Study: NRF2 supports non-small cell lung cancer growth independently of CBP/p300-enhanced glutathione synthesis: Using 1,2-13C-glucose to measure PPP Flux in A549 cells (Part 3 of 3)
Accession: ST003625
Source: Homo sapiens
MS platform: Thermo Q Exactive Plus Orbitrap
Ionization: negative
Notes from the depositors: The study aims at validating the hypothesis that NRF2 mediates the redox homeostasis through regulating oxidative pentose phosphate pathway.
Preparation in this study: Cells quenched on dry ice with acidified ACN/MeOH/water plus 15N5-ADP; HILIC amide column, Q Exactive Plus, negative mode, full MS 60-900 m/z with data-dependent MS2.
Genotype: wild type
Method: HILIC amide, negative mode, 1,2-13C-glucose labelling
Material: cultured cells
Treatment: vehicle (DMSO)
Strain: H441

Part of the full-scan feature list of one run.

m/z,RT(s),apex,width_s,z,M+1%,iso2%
141.016,110,4.5e6,8,-,-,-
136.891,110,8.7e5,9,-,-,-
89.990,110,5.8e5,8,-,-,-
201.076,110,5.0e5,5,-,-,-
125.899,110,3.5e5,1,-,-,-
248.845,110,3.3e5,12,-,-,-
79.956,111,7.5e5,8,-,-,-
144.044,111,3.3e5,14,-,-,-
88.011,112,4.3e5,23,-,-,-
125.899,112,3.5e5,2,-,-,-
116.933,113,2.5e6,17,-,-,-
172.021,113,7.7e5,24,-,-,-
125.899,113,4.1e5,1,-,-,-
249.099,113,3.3e5,5,-,-,-
229.144,114,4.1e5,6,1,19,-
83.024,114,3.7e5,4,-,-,-
99.008,114,4.7e5,5,-,-,-
65.013,114,2.3e6,27,-,-,-
125.899,114,4.3e5,1,-,-,-
123.901,115,1.3e6,3,-,-,-
125.899,115,4.5e5,1,-,-,-
282.102,115,3.5e5,12,-,-,-
109.040,115,3.2e5,42,-,-,-
420.236,116,5.0e6,10,-,-,-
457.165,116,1.1e6,10,1,27,-
92.022,117,4.8e5,24,-,-,-
160.935,117,3.4e6,15,-,-,-
624.354,117,1.3e6,11,1,37,9
421.239,117,9.5e5,10,-,-,-
125.899,117,4.4e5,1,-,-,-
159.938,117,9.3e5,17,-,-,-
158.081,117,3.8e5,27,-,-,-
79.956,117,8.7e5,5,-,-,-
89.023,117,4.1e5,22,-,-,-
161.935,118,4.0e5,14,1,17,-
475.210,118,3.4e5,9,-,-,-
470.248,118,5.4e5,9,1,30,-
125.899,118,4.9e5,3,-,-,-
193.071,118,4.4e5,7,-,-,-
112.954,118,3.9e5,21,-,-,-
